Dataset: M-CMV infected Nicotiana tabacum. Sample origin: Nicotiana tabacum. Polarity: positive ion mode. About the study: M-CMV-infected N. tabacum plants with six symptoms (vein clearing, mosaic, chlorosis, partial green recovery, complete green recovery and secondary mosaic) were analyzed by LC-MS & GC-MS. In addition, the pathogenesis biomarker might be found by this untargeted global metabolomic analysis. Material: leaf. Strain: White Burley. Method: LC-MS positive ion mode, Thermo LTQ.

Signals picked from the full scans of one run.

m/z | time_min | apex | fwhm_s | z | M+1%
561.4 | 2.77 | 2.1e4 | 3 | - | -
497.9 | 2.77 | 2.0e4 | 3 | - | -
488.3 | 2.77 | 2.0e4 | 2 | - | -
655.2 | 2.77 | 1.7e4 | 3 | - | -
510.3 | 2.77 | 1.7e4 | 2 | - | -
351.3 | 2.77 | 1.5e4 | 2 | - | -
350.4 | 2.77 | 1.3e4 | 2 | - | -
224.1 | 2.77 | 6.9e4 | 3 | - | -
331.1 | 2.77 | 5.7e4 | 3 | - | -
480.0 | 2.77 | 5.4e4 | 2 | 1 | 17
284.2 | 2.77 | 3.5e4 | 3 | - | -
590.0 | 2.77 | 3.2e4 | 2 | - | -
594.1 | 2.77 | 2.2e4 | 2 | - | -
657.7 | 2.77 | 2.2e4 | 3 | - | -
653.0 | 2.77 | 2.1e4 | 2 | - | -
621.2 | 2.77 | 1.9e4 | 3 | 1 | 32
386.1 | 2.77 | 1.7e4 | 3 | - | -
592.1 | 2.77 | 1.6e4 | 1 | - | -
554.7 | 2.77 | 1.5e4 | 3 | - | -
229.2 | 2.77 | 1.5e4 | 9 | - | -
665.7 | 2.77 | 1.4e4 | 2 | - | -
583.0 | 2.78 | 4.3e4 | 2 | 1 | 21
656.1 | 2.78 | 3.5e4 | 2 | 1 | 30
275.0 | 2.78 | 3.1e4 | 2 | - | -
500.3 | 2.78 | 3.0e4 | 2 | - | -
289.8 | 2.78 | 3.0e4 | 2 | - | -
652.2 | 2.78 | 2.3e4 | 3 | - | -
737.9 | 2.78 | 1.8e4 | 3 | - | -
464.1 | 2.78 | 1.8e4 | 4 | 1 | 46
494.1 | 2.78 | 1.7e4 | 5 | - | -
580.6 | 2.78 | 1.6e4 | 3 | - | -
662.2 | 2.78 | 1.4e4 | 3 | - | -
843.7 | 2.78 | 1.4e4 | 3 | - | -
546.2 | 2.78 | 1.4e4 | 3 | - | -
484.1 | 2.79 | 4.0e4 | 7 | 1 | 43
230.3 | 2.79 | 4.0e4 | 4 | - | -
340.4 | 2.79 | 2.5e4 | 2 | - | -
589.6 | 2.79 | 2.5e4 | 3 | - | -
426.3 | 2.79 | 2.1e4 | 3 | - | -
419.2 | 2.79 | 1.9e4 | 2 | - | -
377.9 | 2.79 | 1.9e4 | 2 | - | -
585.2 | 2.79 | 1.9e4 | 3 | - | -
517.6 | 2.79 | 1.8e4 | 4 | - | -
368.3 | 2.79 | 1.8e4 | 3 | - | -
380.1 | 2.79 | 1.7e4 | 3 | - | -
352.9 | 2.79 | 1.6e4 | 2 | - | -
477.4 | 2.79 | 4.6e4 | 4 | - | -
351.0 | 2.79 | 3.7e4 | 3 | - | -
339.4 | 2.79 | 3.3e4 | 2 | - | -
487.7 | 2.79 | 2.9e4 | 3 | - | -
376.1 | 2.79 | 2.8e4 | 2 | - | -
282.3 | 2.79 | 2.6e4 | 4 | - | -
208.1 | 2.79 | 2.6e4 | 6 | - | -
486.1 | 2.79 | 2.0e4 | 4 | - | -
439.3 | 2.79 | 1.9e4 | 5 | - | -
281.1 | 2.79 | 1.8e4 | 5 | - | -
341.4 | 2.79 | 1.8e4 | 2 | - | -
502.4 | 2.79 | 1.8e4 | 4 | - | -
330.2 | 2.79 | 1.7e4 | 2 | - | -
500.9 | 2.79 | 1.6e4 | 5 | - | -
332.1 | 2.79 | 1.5e4 | 4 | - | -
536.4 | 2.79 | 1.4e4 | 5 | - | -
588.3 | 2.79 | 1.4e4 | 5 | - | -
295.3 | 2.80 | 4.5e4 | 11 | - | -
320.9 | 2.80 | 4.0e4 | 3 | - | -
440.1 | 2.80 | 3.5e4 | 3 | - | -
374.4 | 2.80 | 2.9e4 | 3 | - | -
283.2 | 2.80 | 2.6e4 | 4 | - | -
428.2 | 2.80 | 2.5e4 | 5 | - | -
489.4 | 2.80 | 1.7e4 | 2 | - | -
433.5 | 2.80 | 1.5e4 | 3 | - | -
490.3 | 2.80 | 1.3e4 | 4 | - | -
335.6 | 2.80 | 1.3e4 | 2 | - | -
278.4 | 2.81 | 6.2e4 | 5 | - | -
353.2 | 2.81 | 4.8e4 | 3 | 1 | 25
374.1 | 2.81 | 4.0e4 | 3 | - | -
570.0 | 2.81 | 2.8e4 | 2 | 1 | 25
119.0 | 2.81 | 2.8e4 | 13 | - | -
437.4 | 2.81 | 1.9e4 | 5 | - | -
438.3 | 2.81 | 1.8e4 | 2 | - | -
308.0 | 2.81 | 1.8e4 | 2 | - | -
358.3 | 2.81 | 5.4e4 | 2 | - | -
313.3 | 2.81 | 2.7e4 | 4 | - | -
429.3 | 2.81 | 2.5e4 | 3 | - | -
130.0 | 2.81 | 1.9e4 | 26 | - | -
236.1 | 2.81 | 1.9e4 | 5 | - | -
492.2 | 2.81 | 1.9e4 | 5 | - | -
253.2 | 2.81 | 1.8e4 | 6 | - | -
516.5 | 2.81 | 1.6e4 | 5 | - | -
328.3 | 2.81 | 1.6e4 | 5 | - | -
314.2 | 2.81 | 1.5e4 | 10 | - | -
431.5 | 2.82 | 6.7e4 | 2 | 1 | 18
424.2 | 2.82 | 4.3e4 | 3 | - | -
184.0 | 2.82 | 3.5e4 | 12 | - | -
310.1 | 2.82 | 2.6e4 | 2 | - | -
291.1 | 2.82 | 2.1e4 | 3 | - | -
173.1 | 2.82 | 2.0e4 | 11 | - | -
309.2 | 2.82 | 1.9e4 | 3 | - | -
442.2 | 2.82 | 1.5e4 | 3 | - | -
617.6 | 2.82 | 1.3e4 | 2 | - | -
175.2 | 2.83 | 2.9e4 | 2 | - | -
473.1 | 2.83 | 2.7e4 | 8 | - | -
375.3 | 2.83 | 2.3e4 | 4 | - | -
497.3 | 2.83 | 2.2e4 | 3 | - | -
423.3 | 2.83 | 1.8e4 | 4 | - | -
235.2 | 2.83 | 1.6e4 | 5 | - | -
405.1 | 2.83 | 1.4e4 | 3 | - | -
266.1 | 2.84 | 7.0e4 | 2 | 1 | 18
317.3 | 2.84 | 4.8e4 | 2 | - | -
174.1 | 2.84 | 3.8e4 | 4 | - | -
303.5 | 2.84 | 3.5e4 | 4 | - | -
329.4 | 2.84 | 2.0e4 | 2 | - | -
240.1 | 2.84 | 1.8e4 | 3 | - | -
503.3 | 2.84 | 1.7e4 | 3 | - | -
271.2 | 2.84 | 1.6e4 | 4 | - | -
469.0 | 2.84 | 1.4e4 | 3 | - | -
398.2 | 2.84 | 4.5e4 | 2 | - | -
347.5 | 2.84 | 2.7e4 | 7 | - | -
318.2 | 2.84 | 2.3e4 | 3 | - | -
252.1 | 2.85 | 6.8e4 | 2 | - | -
257.2 | 2.85 | 5.3e4 | 2 | - | -
94.2 | 2.85 | 4.2e4 | 11 | - | -
339.3 | 2.85 | 4.1e4 | 3 | - | -
148.0 | 2.85 | 2.5e4 | 26 | - | -
360.3 | 2.85 | 1.9e4 | 3 | - | -
472.9 | 2.85 | 1.8e4 | 3 | - | -
425.3 | 2.86 | 5.6e4 | 2 | 1 | 34
123.1 | 2.86 | 2.1e4 | 28 | - | -
742.6 | 2.86 | 1.9e4 | 3 | 1 | 35
487.0 | 2.86 | 1.8e4 | 4 | - | -
171.1 | 2.86 | 4.5e4 | 6 | - | -
165.1 | 2.86 | 3.1e4 | 12 | - | -
332.4 | 2.86 | 2.1e4 | 2 | - | -
176.1 | 2.86 | 1.9e4 | 13 | - | -
362.2 | 2.86 | 1.6e4 | 2 | - | -
578.8 | 2.86 | 1.5e4 | 4 | - | -
115.3 | 2.87 | 4.3e4 | 6 | - | -
210.0 | 2.87 | 3.9e4 | 11 | - | -
92.3 | 2.87 | 3.6e4 | 11 | - | -
337.1 | 2.87 | 2.5e4 | 2 | - | -
260.2 | 2.87 | 2.2e4 | 3 | - | -
157.1 | 2.87 | 1.9e4 | 16 | - | -
510.4 | 2.87 | 1.3e4 | 4 | - | -
562.9 | 2.88 | 3.3e4 | 2 | - | -
85.1 | 2.88 | 3.3e4 | 12 | - | -
356.1 | 2.88 | 2.5e4 | 2 | 1 | 39
380.1 | 2.88 | 2.3e4 | 2 | - | -
564.5 | 2.88 | 2.1e4 | 5 | - | -
471.4 | 2.88 | 2.0e4 | 2 | - | -
355.5 | 2.88 | 2.0e4 | 2 | - | -
361.3 | 2.88 | 1.9e4 | 2 | - | -
440.2 | 2.88 | 6.4e4 | 2 | 1 | 45
395.2 | 2.88 | 1.8e4 | 9 | - | -
243.1 | 2.88 | 1.4e4 | 6 | - | -
489.1 | 2.88 | 1.3e4 | 4 | - | -
178.1 | 2.89 | 4.8e4 | 2 | - | -
416.3 | 2.89 | 4.7e4 | 2 | - | -
218.1 | 2.89 | 3.6e4 | 7 | - | -
219.1 | 2.89 | 3.2e4 | 3 | - | -
286.1 | 2.89 | 3.1e4 | 2 | - | -
600.5 | 2.89 | 2.3e4 | 4 | 1 | 45
373.2 | 2.89 | 1.7e4 | 2 | - | -
393.4 | 2.89 | 1.6e4 | 3 | - | -
238.2 | 2.89 | 1.4e4 | 4 | - | -
222.1 | 2.90 | 7.0e4 | 2 | - | -
209.2 | 2.90 | 5.6e4 | 3 | - | -
368.1 | 2.90 | 4.6e4 | 2 | - | -
183.1 | 2.90 | 3.3e4 | 8 | - | -
421.2 | 2.90 | 3.0e4 | 2 | - | -
227.1 | 2.90 | 2.3e4 | 3 | - | -
326.2 | 2.90 | 2.0e4 | 2 | - | -
229.2 | 2.90 | 1.6e4 | 3 | - | -
539.4 | 2.90 | 1.5e4 | 2 | - | -
331.3 | 2.90 | 1.4e4 | 2 | - | -
166.1 | 2.90 | 6.4e4 | 2 | - | -
317.3 | 2.90 | 5.1e4 | 2 | - | -
705.5 | 2.90 | 3.6e4 | 2 | 1 | 27
187.0 | 2.90 | 2.7e4 | 26 | - | -
523.1 | 2.90 | 1.9e4 | 3 | 1 | 47
221.2 | 2.90 | 1.4e4 | 8 | - | -
228.1 | 2.90 | 1.3e4 | 5 | - | -
325.3 | 2.90 | 1.3e4 | 5 | - | -
650.7 | 2.90 | 1.3e4 | 2 | - | -
400.7 | 2.91 | 5.8e4 | 3 | - | -
506.1 | 2.91 | 4.2e4 | 2 | - | -
528.4 | 2.91 | 1.7e4 | 2 | - | -
810.8 | 2.91 | 1.4e4 | 2 | - | -
394.2 | 2.91 | 1.3e4 | 3 | - | -
239.2 | 2.92 | 1.6e4 | 10 | - | -
321.4 | 2.92 | 1.4e4 | 5 | - | -
256.2 | 2.92 | 1.4e4 | 11 | - | -
579.3 | 2.92 | 1.4e4 | 3 | - | -
217.1 | 2.93 | 6.2e4 | 2 | - | -
144.1 | 2.93 | 1.9e4 | 12 | - | -
324.1 | 2.93 | 1.6e4 | 4 | - | -
241.2 | 2.93 | 1.3e4 | 11 | - | -
295.9 | 2.93 | 3.3e4 | 4 | - | -
240.1 | 2.93 | 3.1e4 | 2 | - | -
867.0 | 2.93 | 1.6e4 | 3 | - | -
672.3 | 2.93 | 1.4e4 | 2 | - | -
